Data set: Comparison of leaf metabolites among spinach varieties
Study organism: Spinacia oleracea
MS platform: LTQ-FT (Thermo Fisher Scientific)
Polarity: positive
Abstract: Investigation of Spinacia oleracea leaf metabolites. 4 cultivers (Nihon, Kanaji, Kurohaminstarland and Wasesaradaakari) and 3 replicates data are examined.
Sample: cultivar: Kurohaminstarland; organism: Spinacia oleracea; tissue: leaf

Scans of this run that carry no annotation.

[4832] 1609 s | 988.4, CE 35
> 972.8,100
> 965.2,31
> 399.7,20
> 899.5,15
> 501.4,11
> 898.2,9
> 845.8,5

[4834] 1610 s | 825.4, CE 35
> 801.9,100
> 800.5,60
> 713.1,53
> 807.2,52
> 731.5,49
> 736.4,36
> 749.2,35
> 709.4,32
> 645.2,31
> 327.3,28
> 773.9,26
> 793.3,26
> 441.1,24
> 630.8,21
> 453.3,19
> 471.3,19
> 778.7,16
> 598.1,14
> 802.9,13
> 789.6,13
> 627.0,13
> 768.2,12
> 605.2,11
> 751.9,11
> 564.5,11
> 761.0,10
> 781.5,10
> 788.9,9

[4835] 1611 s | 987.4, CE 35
> 926.9,100
> 878.1,26
> 942.4,14
> 907.7,13
> 730.4,12
> 566.4,11
> 870.8,8

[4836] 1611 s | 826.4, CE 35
> 769.7,100
> 706.6,34
> 752.6,30
> 744.8,27
> 756.4,17
> 808.1,17
> 472.0,15
> 808.9,14
> 810.9,13
> 749.6,13
> 737.9,13
> 760.0,12
> 776.1,12
> 696.0,10
> 743.9,8
> 705.2,8
> 662.0,7
> 790.3,7
> 750.5,7
> 278.4,7
> 441.4,7
> 785.4,6
> 712.5,6
> 732.1,5
> 651.8,5
> 708.5,5
> 675.3,5
> 794.4,5

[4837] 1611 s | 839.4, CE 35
> 821.2,100
> 613.5,73
> 666.9,64
> 740.4,56
> 497.0,50
> 748.4,49
> 713.5,41
> 293.2,34
> 503.4,34
> 491.7,33
> 397.6,32
> 755.0,32
> 553.7,30
> 677.5,28
> 614.9,27
> 299.5,27
> 585.3,24
> 595.3,23
> 741.3,23
> 508.2,22
> 609.4,22
> 619.4,20
> 301.1,20
> 387.1,20
> 645.3,19
> 501.6,18
> 640.5,17
> 438.4,16

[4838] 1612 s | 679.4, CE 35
> 647.2,100
> 619.2,46
> 629.3,40
> 660.8,35
> 484.9,33
> 452.3,33
> 641.9,28
> 664.3,26
> 661.4,24
> 554.1,24
> 642.9,23
> 610.9,22
> 580.3,22
> 633.0,21
> 502.8,19
> 517.0,18
> 422.9,17
> 645.4,17
> 662.3,16
> 545.1,15
> 194.1,13
> 229.5,13
> 625.0,13
> 576.3,12
> 457.5,9
> 302.7,8
> 371.1,8
> 440.1,7

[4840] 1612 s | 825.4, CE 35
> 723.3,100
> 765.6,97
> 730.9,92
> 627.2,73
> 725.0,62
> 807.2,57
> 797.7,48
> 471.3,47
> 663.5,43
> 612.7,39
> 483.6,30
> 685.1,21
> 374.2,21
> 498.4,20
> 441.5,19
> 633.1,19
> 793.2,18
> 313.4,17
> 541.5,16
> 671.4,15
> 458.6,14
> 555.4,14
> 645.2,11
> 535.5,11
> 458.0,10
> 453.4,9
> 610.9,8
> 556.8,8

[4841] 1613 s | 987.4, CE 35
> 969.8,100
> 906.1,93
> 745.5,60
> 452.2,57
> 951.2,37
> 888.6,36
> 649.4,26
> 943.7,22

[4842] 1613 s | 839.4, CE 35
> 497.1,100
> 633.9,95
> 807.5,88
> 821.4,75
> 802.9,69
> 627.3,67
> 601.2,66
> 613.3,64
> 820.7,63
> 645.0,62
> 806.8,46
> 464.1,43
> 714.9,39
> 767.2,38
> 792.0,38
> 659.1,37
> 694.4,35
> 726.2,33
> 335.3,32
> 819.5,32
> 641.4,30
> 522.4,30
> 677.0,30
> 481.1,26
> 299.1,26
> 700.7,22
> 708.5,18
> 577.5,16

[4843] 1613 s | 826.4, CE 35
> 807.1,100
> 769.8,93
> 783.5,78
> 751.8,77
> 809.0,55
> 759.8,45
> 752.5,42
> 808.2,37
> 745.3,34
> 754.8,30
> 686.3,26
> 786.4,25
> 542.0,25
> 753.8,23
> 778.6,23
> 646.1,23
> 436.1,22
> 738.3,22
> 763.4,21
> 810.4,21
> 743.5,19
> 696.1,19
> 673.9,18
> 794.9,18
> 556.3,17
> 410.5,17
> 652.3,14
> 587.1,11

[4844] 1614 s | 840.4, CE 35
> 738.5,100
> 774.4,94
> 771.3,84
> 808.1,65
> 766.5,53
> 695.4,46
> 335.1,45
> 822.0,45
> 709.5,44
> 752.3,40
> 404.1,37
> 654.2,34
> 613.8,31
> 751.6,30
> 769.6,30
> 678.2,26
> 811.0,22
> 790.3,21
> 382.4,18
> 782.3,18
> 628.2,18
> 336.0,18
> 786.0,17
> 596.4,16
> 772.2,16
> 745.9,14
> 440.3,14
> 806.9,13

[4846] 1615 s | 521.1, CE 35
> 345.1,100
